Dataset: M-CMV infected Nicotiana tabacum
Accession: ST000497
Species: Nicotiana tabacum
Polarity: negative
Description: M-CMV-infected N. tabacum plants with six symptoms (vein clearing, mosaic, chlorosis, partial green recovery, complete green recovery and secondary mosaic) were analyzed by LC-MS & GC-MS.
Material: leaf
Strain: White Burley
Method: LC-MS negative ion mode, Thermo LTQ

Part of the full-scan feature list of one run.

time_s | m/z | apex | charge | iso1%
303 | 603.4 | 1.5e3 | - | -
303 | 719.7 | 1.5e3 | - | -
303 | 542.7 | 1.0e3 | - | -
303 | 687.5 | 8.3e2 | - | -
304 | 523.4 | 5.1e3 | 1 | 22
304 | 305.3 | 2.6e3 | - | -
304 | 116.1 | 2.6e3 | - | -
304 | 628.9 | 1.5e3 | - | -
304 | 621.3 | 1.2e3 | - | -
304 | 677.2 | 7.9e2 | - | -
304 | 679.5 | 7.5e2 | - | -
304 | 858.5 | 7.4e2 | - | -
304 | 247.1 | 1.7e3 | - | -
304 | 425.3 | 1.3e3 | - | -
304 | 370.4 | 1.2e3 | - | -
304 | 492.7 | 1.0e3 | - | -
304 | 715.5 | 9.9e2 | - | -
304 | 246.2 | 7.3e2 | - | -
304 | 706.3 | 6.9e2 | - | -
305 | 280.4 | 4.3e3 | - | -
305 | 287.2 | 3.9e3 | - | -
305 | 181.1 | 2.8e3 | - | -
305 | 328.5 | 2.4e3 | - | -
305 | 424.3 | 2.4e3 | - | -
305 | 419.2 | 1.9e3 | - | -
305 | 634.9 | 1.1e3 | - | -
305 | 266.3 | 1.1e3 | - | -
305 | 686.6 | 1.1e3 | - | -
305 | 411.3 | 1.1e3 | - | -
305 | 971.1 | 8.3e2 | - | -
305 | 740.5 | 7.6e2 | - | -
305 | 564.8 | 7.1e2 | - | -
305 | 505.0 | 4.0e3 | - | -
305 | 482.4 | 3.6e3 | - | -
305 | 967.2 | 3.0e3 | 1 | 31
305 | 588.9 | 2.7e3 | - | -
305 | 160.2 | 2.5e3 | - | -
305 | 581.4 | 2.3e3 | - | -
305 | 548.6 | 2.0e3 | - | -
305 | 672.7 | 1.7e3 | - | -
305 | 567.9 | 1.7e3 | - | -
305 | 666.4 | 7.5e2 | - | -
305 | 538.3 | 7.5e2 | - | -
306 | 593.1 | 3.7e3 | 1 | 41
306 | 397.3 | 2.5e3 | - | -
306 | 481.4 | 2.0e3 | - | -
306 | 652.4 | 1.3e3 | - | -
306 | 888.5 | 1.1e3 | - | -
306 | 650.6 | 9.4e2 | - | -
306 | 756.5 | 8.6e2 | - | -
306 | 872.3 | 8.1e2 | - | -
306 | 250.7 | 3.9e3 | - | -
306 | 501.3 | 2.7e3 | 1 | 38
306 | 791.6 | 2.5e3 | 1 | 71
306 | 433.3 | 1.5e3 | - | -
306 | 885.1 | 1.3e3 | - | -
306 | 142.2 | 1.2e3 | - | -
306 | 777.7 | 1.1e3 | - | -
306 | 718.4 | 9.5e2 | - | -
306 | 713.4 | 9.0e2 | - | -
306 | 476.6 | 8.8e2 | - | -
307 | 579.2 | 4.6e3 | 1 | 29
307 | 357.1 | 3.4e3 | 1 | 32
307 | 502.8 | 1.2e3 | - | -
307 | 703.4 | 1.1e3 | - | -
307 | 404.3 | 1.1e3 | - | -
307 | 737.4 | 1.1e3 | - | -
307 | 667.1 | 1.1e3 | - | -
307 | 467.3 | 1.0e3 | - | -
307 | 546.2 | 1.0e3 | - | -
307 | 434.5 | 9.8e2 | - | -
307 | 553.2 | 9.5e2 | - | -
307 | 495.3 | 9.1e2 | - | -
307 | 754.4 | 8.8e2 | - | -
307 | 611.5 | 8.7e2 | - | -
307 | 803.4 | 6.7e2 | - | -
307 | 341.3 | 4.5e3 | - | -
307 | 383.0 | 3.0e3 | - | -
307 | 440.6 | 2.2e3 | - | -
307 | 352.3 | 1.6e3 | - | -
307 | 691.4 | 1.5e3 | 1 | 60
307 | 392.3 | 1.4e3 | - | -
307 | 384.2 | 1.4e3 | - | -
307 | 518.7 | 1.0e3 | - | -
307 | 623.3 | 1.0e3 | - | -
307 | 575.4 | 9.3e2 | - | -
307 | 664.2 | 8.6e2 | - | -
307 | 426.3 | 6.7e2 | - | -
308 | 322.3 | 3.5e3 | - | -
308 | 583.5 | 3.1e3 | 1 | 35
308 | 646.5 | 1.5e3 | - | -
308 | 386.2 | 1.2e3 | - | -
308 | 427.3 | 1.2e3 | - | -
308 | 806.6 | 7.6e2 | - | -
308 | 327.3 | 5.1e3 | - | -
308 | 375.2 | 2.9e3 | 1 | 39
308 | 377.2 | 2.4e3 | - | -
308 | 625.5 | 1.5e3 | - | -
308 | 390.6 | 1.4e3 | - | -
308 | 475.3 | 1.3e3 | - | -
308 | 497.3 | 1.2e3 | - | -
308 | 798.6 | 8.9e2 | - | -
308 | 688.6 | 8.2e2 | - | -
308 | 725.6 | 8.1e2 | - | -
308 | 795.6 | 6.7e2 | - | -
308 | 624.6 | 1.4e3 | - | -
308 | 488.7 | 8.4e2 | - | -
309 | 619.0 | 6.0e3 | 1 | 48
309 | 621.1 | 5.5e3 | - | -
309 | 698.4 | 3.2e3 | - | -
309 | 206.4 | 2.7e3 | - | -
309 | 701.2 | 2.6e3 | - | -
309 | 524.6 | 2.3e3 | - | -
309 | 463.4 | 1.6e3 | - | -
309 | 695.3 | 1.4e3 | - | -
309 | 662.8 | 1.1e3 | - | -
309 | 757.3 | 8.0e2 | - | -
309 | 288.2 | 4.1e3 | - | -
309 | 338.5 | 4.0e3 | - | -
309 | 715.2 | 2.1e3 | 1 | 53
309 | 289.3 | 1.8e3 | - | -
309 | 378.3 | 1.8e3 | - | -
309 | 350.5 | 1.7e3 | - | -
309 | 541.1 | 1.4e3 | - | -
309 | 462.5 | 1.2e3 | - | -
309 | 441.4 | 1.0e3 | - | -
309 | 543.3 | 1.0e3 | - | -
309 | 648.5 | 9.6e2 | - | -
309 | 422.5 | 8.9e2 | - | -
309 | 410.3 | 8.8e2 | - | -
309 | 456.4 | 7.7e2 | - | -
309 | 590.9 | 6.7e2 | - | -
310 | 483.1 | 2.9e3 | - | -
310 | 342.4 | 1.8e3 | - | -
310 | 887.0 | 1.8e3 | - | -
310 | 627.3 | 1.7e3 | 1 | 48
310 | 670.0 | 1.3e3 | - | -
310 | 589.0 | 1.2e3 | - | -
310 | 442.6 | 9.3e2 | - | -
310 | 704.5 | 8.9e2 | - | -
310 | 713.8 | 8.0e2 | - | -
310 | 778.7 | 7.9e2 | - | -
310 | 833.5 | 7.8e2 | - | -
310 | 252.1 | 7.6e2 | - | -
310 | 483.3 | 4.1e3 | - | -
310 | 249.2 | 3.9e3 | - | -
310 | 356.5 | 2.3e3 | - | -
310 | 530.5 | 1.3e3 | - | -
310 | 550.3 | 9.2e2 | - | -
311 | 485.4 | 2.1e3 | 1 | 37
311 | 431.2 | 1.3e3 | - | -
311 | 631.5 | 1.1e3 | - | -
311 | 319.4 | 5.3e3 | - | -
311 | 613.5 | 2.9e3 | 1 | 58
311 | 411.4 | 1.8e3 | - | -
311 | 613.0 | 1.7e3 | - | -
311 | 420.9 | 1.5e3 | - | -
311 | 509.3 | 1.5e3 | - | -
311 | 689.2 | 1.4e3 | - | -
311 | 676.7 | 1.4e3 | - | -
311 | 366.1 | 1.3e3 | - | -
311 | 630.5 | 8.7e2 | - | -
312 | 696.9 | 2.4e3 | - | -
312 | 111.1 | 2.1e3 | - | -
312 | 364.2 | 1.2e3 | - | -
312 | 487.4 | 1.0e3 | - | -
312 | 573.3 | 9.1e2 | - | -
312 | 773.6 | 8.7e2 | - | -
312 | 729.4 | 8.1e2 | - | -
312 | 357.2 | 3.6e3 | - | -
312 | 921.5 | 3.4e3 | 1 | 77
312 | 265.3 | 2.6e3 | - | -
312 | 727.5 | 2.4e3 | 1 | 36
312 | 301.3 | 2.4e3 | - | -
312 | 489.4 | 1.1e3 | - | -
312 | 653.5 | 8.4e2 | - | -
313 | 264.4 | 5.1e3 | - | -
313 | 383.2 | 3.3e3 | - | -
313 | 691.4 | 3.1e3 | 1 | 57
313 | 474.5 | 2.1e3 | - | -
313 | 290.3 | 2.1e3 | - | -
313 | 459.4 | 1.8e3 | - | -
313 | 690.7 | 1.5e3 | - | -
313 | 833.2 | 1.4e3 | - | -
313 | 416.3 | 1.3e3 | - | -
313 | 498.6 | 1.3e3 | - | -
313 | 460.5 | 1.1e3 | - | -
313 | 453.3 | 9.9e2 | - | -
313 | 797.5 | 9.1e2 | - | -
313 | 110.1 | 8.0e2 | - | -
313 | 924.5 | 7.3e2 | - | -
313 | 579.1 | 4.8e3 | - | -
313 | 395.3 | 4.0e3 | - | -
313 | 278.4 | 2.8e3 | - | -
313 | 455.5 | 2.6e3 | - | -
313 | 398.4 | 2.6e3 | - | -
313 | 387.4 | 1.8e3 | - | -
313 | 512.9 | 1.7e3 | - | -
313 | 937.4 | 1.7e3 | - | -
313 | 384.2 | 1.4e3 | - | -
